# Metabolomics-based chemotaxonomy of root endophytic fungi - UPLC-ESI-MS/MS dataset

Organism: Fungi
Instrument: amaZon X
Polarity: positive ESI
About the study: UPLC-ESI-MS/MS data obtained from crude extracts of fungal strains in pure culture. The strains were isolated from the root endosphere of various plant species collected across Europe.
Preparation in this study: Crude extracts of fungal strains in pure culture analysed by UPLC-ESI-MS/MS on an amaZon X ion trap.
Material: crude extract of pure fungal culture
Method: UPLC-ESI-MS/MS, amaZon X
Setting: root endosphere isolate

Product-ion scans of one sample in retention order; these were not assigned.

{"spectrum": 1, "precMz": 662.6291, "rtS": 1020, "mz_values": [218.0795, 236.0752, 336.1131, 337.1068, 354.0733, 449.2074, 450.2086, 549.2222, 550.1946, 551.1886], "intensity_values": [9, 5, 92, 26, 8, 25, 8, 100, 26, 7]}

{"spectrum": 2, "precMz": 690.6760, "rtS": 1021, "mz_values": [218.1125, 232.0933, 250.1186, 336.0866, 337.0678, 350.1572, 351.1037, 352.0529, 354.1066, 368.1033, 463.1815, 464.2434, 477.1764, 481.1797, 563.2242, 564.2179, 565.1484, 577.2551, 578.2046, 579.1293, 646.2574], "intensity_values": [11, 14, 5, 52, 8, 100, 18, 8, 4, 12, 27, 5, 12, 3, 96, 31, 7, 64, 20, 8, 4]}

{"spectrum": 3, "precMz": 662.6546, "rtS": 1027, "mz_values": [218.0488, 336.1163, 337.1053, 354.1401, 449.2129, 450.1426, 549.2009, 550.2180, 551.1724], "intensity_values": [10, 87, 16, 9, 29, 5, 100, 22, 6]}

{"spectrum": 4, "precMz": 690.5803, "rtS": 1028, "mz_values": [218.0319, 232.0972, 336.1036, 337.0851, 350.1158, 351.1117, 352.0790, 354.1149, 366.1156, 368.1451, 463.1917, 464.1494, 477.2198, 478.1440, 563.2353, 564.2150, 565.2351, 577.2432, 578.2440], "intensity_values": [9, 11, 44, 7, 92, 30, 4, 3, 3, 11, 23, 9, 15, 4, 100, 25, 4, 59, 14]}

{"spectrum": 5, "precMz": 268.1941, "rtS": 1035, "mz_values": [109.1078, 122.0531, 122.9963, 136.9907, 144.0504, 149.0844, 150.0600, 154.0298, 154.9370, 167.1157, 171.2093, 174.8652, 180.0845, 196.0533, 211.0075, 212.2424, 226.1353, 237.9906], "intensity_values": [7, 3, 8, 3, 6, 3, 3, 5, 67, 5, 4, 22, 5, 5, 100, 7, 11, 4]}

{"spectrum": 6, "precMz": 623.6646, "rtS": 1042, "mz_values": [183.0437, 193.0667, 207.0062, 213.0535, 223.0942, 235.1123, 241.0712, 249.1325, 253.0345, 257.0565, 259.0836, 271.0282, 275.1671, 276.1611, 307.1429, 321.1867, 331.1458, 339.2656, 349.2023, 350.2464, 367.1588, 368.2018, 369.1646, 385.2243, 386.1851, 595.3749, 605.3338, 606.3988], "intensity_values": [3, 3, 3, 4, 5, 4, 10, 4, 5, 4, 5, 5, 3, 4, 4, 4, 8, 3, 26, 9, 100, 23, 4, 10, 4, 3, 41, 16]}

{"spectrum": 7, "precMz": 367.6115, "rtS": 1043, "mz_values": [123.0703, 196.9828, 201.1317, 211.1066, 223.0919, 225.0639, 229.1285, 241.0844, 253.1102, 255.0769, 257.1018, 259.0768, 265.1193, 267.0863, 277.0691, 279.0823, 283.0843, 293.1630, 307.1704, 309.1721, 311.1634, 321.2061, 323.2697, 324.3217, 331.1707, 339.1329, 349.1917, 350.1169], "intensity_values": [8, 8, 11, 9, 10, 8, 10, 18, 15, 14, 16, 28, 13, 12, 9, 8, 8, 10, 16, 9, 11, 26, 10, 12, 16, 14, 100, 14]}

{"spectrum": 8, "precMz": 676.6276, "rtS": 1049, "mz_values": [218.0466, 232.0751, 233.0768, 236.0798, 336.1008, 337.1130, 350.1280, 351.1232, 352.0905, 354.1459, 355.1614, 368.1980, 449.1984, 463.1946, 464.2689, 549.2073, 550.2473, 563.2118, 564.2400, 565.2049], "intensity_values": [8, 11, 3, 3, 95, 16, 54, 13, 5, 10, 3, 6, 16, 31, 5, 52, 12, 100, 30, 4]}

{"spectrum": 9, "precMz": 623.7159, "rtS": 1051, "mz_values": [210.9514, 225.1133, 235.0151, 241.1414, 249.0949, 253.0677, 257.0637, 265.1572, 277.1740, 305.2164, 315.1668, 327.0531, 349.1825, 350.1646, 367.1803, 368.2442, 385.2180, 520.0665, 539.3302, 554.6051, 567.2969, 579.3029, 591.2284, 595.3898, 604.2959, 604.9839, 605.4362, 606.3384], "intensity_values": [6, 7, 7, 9, 9, 7, 7, 9, 11, 6, 11, 7, 29, 6, 100, 32, 29, 6, 6, 6, 10, 9, 10, 10, 8, 6, 51, 31]}

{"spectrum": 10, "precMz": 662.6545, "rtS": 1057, "mz_values": [218.0757, 336.1016, 337.0902, 354.1573, 449.1973, 450.1031, 549.2421, 550.2247, 551.2092, 607.2061], "intensity_values": [12, 95, 19, 9, 32, 3, 100, 25, 9, 3]}

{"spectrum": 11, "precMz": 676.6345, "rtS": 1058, "mz_values": [218.0548, 232.0394, 336.1055, 337.0770, 350.1840, 351.1925, 354.1134, 368.1372, 449.1817, 450.1460, 463.1788, 464.1929, 465.1471, 549.2063, 550.2522, 551.2238, 563.2212, 564.2366, 565.1761], "intensity_values": [12, 5, 94, 16, 41, 10, 11, 7, 12, 3, 26, 8, 4, 48, 10, 4, 100, 27, 7]}

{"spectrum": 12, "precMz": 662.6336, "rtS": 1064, "mz_values": [218.0347, 336.0992, 337.0811, 338.1298, 354.0941, 449.1958, 450.1811, 495.2161, 549.2260, 550.1678, 551.2043, 607.2711], "intensity_values": [11, 95, 17, 4, 9, 34, 8, 4, 100, 27, 10, 3]}

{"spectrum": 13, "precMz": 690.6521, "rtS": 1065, "mz_values": [218.0512, 232.0756, 233.0678, 336.1190, 337.1104, 338.1035, 350.1204, 351.1231, 352.1022, 368.1340, 369.1661, 463.2158, 464.1995, 477.2069, 478.2227, 563.2183, 564.2423, 577.1865, 578.2202, 579.1373], "intensity_values": [6, 18, 5, 52, 8, 4, 100, 23, 5, 10, 5, 36, 8, 20, 4, 96, 28, 59, 20, 7]}

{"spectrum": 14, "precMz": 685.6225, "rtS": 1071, "mz_values": [196.0509, 214.0735, 377.3670, 427.2985, 445.1956, 515.2815, 527.1441, 575.3113, 577.5168, 597.1636, 612.3481, 613.3574, 615.3751, 616.3882, 628.9644, 640.2709, 641.2817, 659.2202, 668.3012, 669.3546, 683.3527], "intensity_values": [10, 8, 3, 6, 3, 4, 6, 4, 4, 4, 6, 5, 19, 4, 4, 100, 40, 4, 32, 17, 4]}

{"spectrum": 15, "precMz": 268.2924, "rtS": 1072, "mz_values": [114.0877, 125.1050, 133.8981, 149.0783, 152.1058, 154.9486, 174.8924, 176.9147, 185.0845, 192.7907, 206.8352, 209.0408, 210.1157, 211.0522, 244.8432, 245.9143, 248.1160, 250.2207], "intensity_values": [10, 9, 8, 7, 9, 89, 100, 29, 12, 9, 8, 22, 13, 88, 8, 10, 14, 15]}

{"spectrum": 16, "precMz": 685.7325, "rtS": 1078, "mz_values": [196.0264, 339.2673, 354.9349, 417.1160, 473.0357, 544.6791, 545.4911, 570.3658, 574.7093, 575.4452, 615.0288, 615.4794, 616.4540, 639.1069, 640.2678, 641.2874, 642.2515, 649.3525, 652.1456, 661.0944, 661.3276, 666.5401, 667.5410, 667.8577, 668.4134, 669.2783, 672.9882, 683.3300], "intensity_values": [9, 4, 4, 4, 4, 4, 5, 6, 5, 7, 5, 7, 11, 8, 100, 37, 4, 9, 5, 5, 5, 6, 7, 6, 35, 11, 6, 8]}

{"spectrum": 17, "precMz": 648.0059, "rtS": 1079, "mz_values": [234.9828, 273.0439, 291.0198, 292.0767, 329.1084, 336.1047, 339.2079, 347.1273, 348.1844, 367.0503, 385.1778, 386.1278, 403.1323, 423.1755, 435.1483, 441.2351, 442.2011, 463.1686, 535.2285, 549.1561, 591.3163, 592.2746, 601.4540, 602.4006, 630.3522], "intensity_values": [6, 4, 8, 3, 15, 6, 5, 17, 3, 4, 29, 9, 6, 3, 4, 100, 22, 3, 14, 3, 41, 22, 6, 4, 4]}

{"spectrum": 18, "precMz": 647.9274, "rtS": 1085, "mz_values": [234.9555, 273.0676, 291.0401, 329.0869, 335.0821, 347.1322, 385.1855, 386.1665, 390.0723, 403.1300, 441.2273, 442.2014, 535.2090, 591.3033, 592.2965, 593.3436], "intensity_values": [11, 4, 12, 15, 4, 15, 32, 7, 3, 4, 100, 33, 7, 47, 20, 4]}

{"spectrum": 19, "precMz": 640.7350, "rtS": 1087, "mz_values": [186.0802, 196.0920, 196.9977, 197.1630, 214.0929, 215.0591, 314.1215, 427.1214, 427.3056, 482.5844, 505.1302, 527.2301, 528.1993, 579.1765, 595.1820, 601.4028, 606.8724, 612.2828, 613.1994, 613.3452, 619.9594, 620.7673, 621.8401, 622.5698, 623.0002, 625.5564, 634.0848, 638.4716], "intensity_values": [7, 100, 11, 5, 48, 8, 4, 13, 9, 3, 4, 25, 12, 3, 7, 4, 3, 11, 5, 3, 3, 7, 3, 6, 4, 4, 4, 3]}

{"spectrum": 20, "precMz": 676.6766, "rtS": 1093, "mz_values": [218.0806, 232.1111, 236.1265, 250.1257, 336.1309, 337.1054, 338.0991, 350.1124, 351.1264, 352.1239, 354.1297, 368.1290, 449.1988, 450.2295, 463.1919, 464.2427, 549.2314, 550.2719, 563.2341, 564.2031, 565.1748, 631.3797, 634.2732], "intensity_values": [13, 6, 4, 3, 94, 23, 3, 50, 6, 3, 8, 4, 17, 8, 35, 5, 56, 14, 100, 27, 4, 10, 3]}

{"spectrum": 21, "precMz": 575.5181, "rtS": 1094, "mz_values": [203.0504, 237.1701, 263.1321, 275.1974, 313.1830, 314.2634, 319.2127, 387.8678, 477.3036, 488.0232, 512.1337, 533.8362, 534.0811, 536.9293, 552.5634, 553.1416, 553.5284, 553.7482, 555.9832, 557.6738, 558.3683, 559.2245, 559.4659, 563.8351, 566.0804, 567.0995, 569.0650, 573.9844], "intensity_values": [12, 9, 20, 9, 100, 20, 78, 11, 10, 12, 13, 9, 13, 10, 22, 13, 11, 9, 10, 10, 16, 11, 10, 15, 9, 10, 10, 16]}

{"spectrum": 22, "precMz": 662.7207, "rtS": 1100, "mz_values": [218.0585, 236.0377, 336.0963, 337.1335, 354.0550, 449.2120, 450.2955, 495.2352, 496.2293, 549.2314, 550.2238, 551.2216, 552.2764, 607.3236, 608.1530], "intensity_values": [12, 4, 90, 18, 6, 29, 6, 10, 7, 100, 23, 30, 8, 24, 4]}

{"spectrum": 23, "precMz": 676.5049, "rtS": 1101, "mz_values": [218.0937, 232.0622, 236.0327, 335.0999, 336.1062, 337.0936, 350.1434, 351.1625, 352.0491, 354.1647, 368.1599, 449.2061, 463.2496, 464.1511, 481.1717, 549.1730, 550.1858, 551.2262, 563.1986, 564.2160, 565.2419, 631.2806, 654.3539, 657.2504, 668.2582], "intensity_values": [10, 8, 4, 4, 91, 9, 43, 6, 5, 8, 7, 15, 25, 6, 4, 33, 9, 3, 100, 24, 5, 10, 4, 4, 5]}

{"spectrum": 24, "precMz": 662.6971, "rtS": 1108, "mz_values": [218.0624, 336.1317, 337.1187, 338.1154, 354.1241, 449.1900, 450.2319, 495.1945, 543.3588, 549.1958, 550.2117, 551.2217, 552.2239, 607.2539, 608.1237, 654.2683], "intensity_values": [11, 76, 15, 3, 8, 37, 9, 10, 3, 100, 19, 36, 7, 22, 3, 4]}

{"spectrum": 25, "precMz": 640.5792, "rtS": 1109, "mz_values": [196.0255, 197.0558, 214.0512, 215.0745, 314.1109, 427.2385, 428.1476, 445.1131, 527.2424, 528.2225, 581.4103, 592.5201, 595.2524, 602.6780, 612.2924, 613.3099, 618.0435, 621.6795, 622.6421, 629.2194], "intensity_values": [100, 14, 47, 3, 7, 30, 8, 6, 30, 11, 4, 4, 4, 3, 18, 6, 5, 5, 3, 3]}

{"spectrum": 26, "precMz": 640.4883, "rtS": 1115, "mz_values": [186.0491, 196.0461, 197.0529, 214.0521, 315.1524, 416.0453, 427.1828, 527.2097, 528.1758, 542.6315, 612.2966, 613.2607, 618.5291, 622.3536, 626.7527, 629.9080], "intensity_values": [6, 100, 9, 50, 5, 4, 32, 34, 18, 3, 24, 6, 4, 5, 4, 3]}

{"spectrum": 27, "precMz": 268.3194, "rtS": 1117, "mz_values": [174.8871, 193.7710, 210.9314, 237.8428, 239.2744, 245.7381, 249.1727, 251.0288, 263.1787, 265.7101], "intensity_values": [100, 40, 76, 47, 45, 65, 38, 100, 54, 55]}

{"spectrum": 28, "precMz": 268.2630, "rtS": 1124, "mz_values": [107.0617, 109.0738, 123.0837, 178.2093, 211.0295, 221.9445, 237.7268, 239.8731, 241.1199, 247.9997, 249.0392, 250.0937, 252.8664, 265.8127], "intensity_values": [43, 42, 54, 70, 77, 54, 65, 58, 41, 41, 88, 100, 44, 67]}

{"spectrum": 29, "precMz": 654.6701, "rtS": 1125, "mz_values": [186.0862, 196.0826, 197.0780, 210.1001, 210.9827, 214.0758, 228.1126, 427.2554, 428.2042, 441.1833, 442.1891, 527.2336, 528.2502, 541.2151, 542.2970, 552.7012, 553.6653, 576.7100, 578.7750, 606.8627, 607.4561, 608.5568, 609.4658, 626.3054, 627.2304, 635.2201, 636.7078, 639.8181], "intensity_values": [7, 82, 10, 100, 11, 54, 37, 9, 7, 12, 12, 29, 9, 36, 15, 13, 41, 6, 8, 7, 6, 6, 7, 26, 16, 9, 7, 6]}

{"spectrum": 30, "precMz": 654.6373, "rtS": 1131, "mz_values": [196.0797, 197.0352, 210.0856, 211.1352, 214.0649, 215.0232, 228.1111, 229.1334, 427.2096, 441.2387, 442.2058, 459.2223, 527.2673, 541.2585, 542.2208, 552.6718, 553.6888, 554.6929, 571.7991, 574.6896, 576.3099, 606.9243, 608.9540, 626.2862, 627.3389, 633.5585, 638.2597, 638.6624], "intensity_values": [89, 9, 100, 12, 43, 8, 29, 8, 23, 23, 8, 8, 29, 38, 9, 59, 27, 12, 8, 7, 11, 8, 8, 31, 9, 8, 10, 8]}

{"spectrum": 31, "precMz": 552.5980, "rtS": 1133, "mz_values": [359.8621, 361.8584, 362.8227, 455.1961, 490.6535, 491.1322, 491.3860, 491.8351, 492.1298, 492.4168, 492.7667, 493.1028, 493.3972, 494.0109, 494.9886, 495.6616, 496.2175, 506.9730, 507.7550, 511.8662, 512.5425, 522.5221, 522.9169, 523.3704, 523.5908, 523.9641, 532.5502, 533.4152], "intensity_values": [9, 100, 19, 8, 18, 9, 9, 8, 8, 16, 10, 16, 6, 14, 6, 8, 6, 7, 6, 5, 6, 7, 11, 14, 17, 7, 9, 11]}

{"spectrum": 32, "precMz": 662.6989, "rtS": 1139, "mz_values": [218.0114, 236.0534, 336.1035, 337.0982, 338.1383, 354.0910, 449.2089, 495.2416, 496.3052, 549.2375, 550.2345, 551.2629, 552.2300, 607.3165, 608.2447, 616.4346, 616.9778, 632.1364, 637.7155, 640.1922, 641.3212, 647.3653, 648.3247, 651.2388, 654.1329], "intensity_values": [9, 8, 100, 17, 6, 8, 47, 29, 7, 94, 22, 73, 8, 38, 5, 5, 4, 3, 4, 5, 4, 8, 5, 4, 6]}

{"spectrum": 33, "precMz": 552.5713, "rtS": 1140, "mz_values": [359.8147, 361.8312, 362.8716, 455.2238, 490.4130, 490.7863, 491.0797, 491.9366, 492.1780, 492.5959, 493.0011, 493.5831, 494.0524, 494.7488, 495.1216, 495.9285, 496.2453, 509.1736, 521.4227, 522.5295, 522.9921, 523.4822, 527.4224, 528.5834, 533.3687, 535.6317, 543.3730, 550.6377], "intensity_values": [10, 100, 12, 8, 13, 8, 17, 26, 7, 10, 19, 8, 7, 7, 14, 8, 10, 6, 10, 8, 10, 21, 9, 10, 15, 7, 14, 11]}

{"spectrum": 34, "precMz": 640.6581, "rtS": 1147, "mz_values": [186.0009, 196.0639, 197.0771, 210.0231, 214.0538, 215.0589, 314.1940, 427.2390, 428.2063, 527.2277, 528.1816, 612.2629, 613.3173], "intensity_values": [4, 100, 9, 3, 43, 4, 4, 26, 5, 40, 9, 17, 3]}

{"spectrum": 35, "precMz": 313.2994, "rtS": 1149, "mz_values": [103.0489, 109.0708, 117.0028, 121.0297, 123.1443, 124.1021, 135.0318, 137.0236, 149.1470, 151.0963, 165.0171, 166.9908, 182.9904, 219.1547, 220.2284, 237.1436, 238.1833, 239.1542, 247.2470, 252.8587, 254.9461, 257.2356, 258.1733, 265.3061, 277.1456, 293.1585, 294.2758, 296.2821], "intensity_values": [27, 64, 32, 42, 100, 25, 21, 36, 28, 36, 19, 18, 25, 92, 20, 87, 39, 34, 44, 33, 32, 53, 28, 30, 19, 19, 25, 28]}

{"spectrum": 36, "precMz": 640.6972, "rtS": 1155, "mz_values": [186.0196, 196.0486, 197.0261, 210.0579, 214.0527, 215.0312, 268.0408, 427.1848, 428.1961, 445.1917, 527.1978, 528.1804, 529.1731, 612.3203, 613.2955], "intensity_values": [4, 100, 12, 5, 44, 9, 5, 30, 8, 4, 41, 16, 4, 17, 7]}

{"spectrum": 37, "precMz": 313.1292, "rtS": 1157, "mz_values": [103.0781, 109.0531, 121.0730, 123.0482, 124.0124, 124.9963, 137.0891, 149.0157, 151.0099, 163.1235, 165.0557, 190.8343, 219.0654, 219.2425, 237.1677, 238.0847, 247.1893, 255.1655, 257.2236, 264.2409, 265.1033, 276.1780, 285.2043, 293.0381, 293.9700, 295.0745, 295.7097, 296.0151], "intensity_values": [49, 92, 66, 90, 17, 24, 44, 34, 55, 22, 38, 16, 17, 22, 93, 33, 19, 42, 100, 21, 57, 25, 17, 54, 18, 44, 20, 23]}

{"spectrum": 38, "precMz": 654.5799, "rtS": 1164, "mz_values": [186.0054, 196.0745, 197.0845, 210.0967, 211.0819, 214.0401, 215.0526, 228.1028, 229.1156, 282.0345, 314.0818, 315.0897, 399.0898, 414.1509, 427.1120, 441.1878, 442.1853, 454.8032, 527.1762, 528.2972, 541.2032, 541.9780, 542.2239, 543.1936, 553.6539, 626.2964, 640.2351, 641.3101], "intensity_values": [9, 100, 7, 96, 18, 85, 5, 40, 7, 4, 10, 6, 4, 5, 9, 54, 10, 4, 44, 6, 56, 6, 6, 4, 4, 28, 5, 4]}

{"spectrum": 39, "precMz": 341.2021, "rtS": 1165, "mz_values": [109.0272, 111.0223, 121.1323, 123.0598, 125.1152, 128.8658, 137.0446, 151.0742, 157.9238, 177.0531, 179.1646, 243.1781, 249.2695, 250.1915, 252.9595, 265.0676, 267.1354, 281.9472, 285.1758, 299.7093, 304.0344, 311.9918, 317.1472, 321.0693, 322.2186, 323.1299, 324.0172, 326.1303], "intensity_values": [53, 43, 23, 100, 16, 33, 18, 18, 16, 20, 18, 19, 16, 17, 39, 36, 49, 46, 45, 25, 30, 27, 18, 31, 19, 28, 24, 26]}
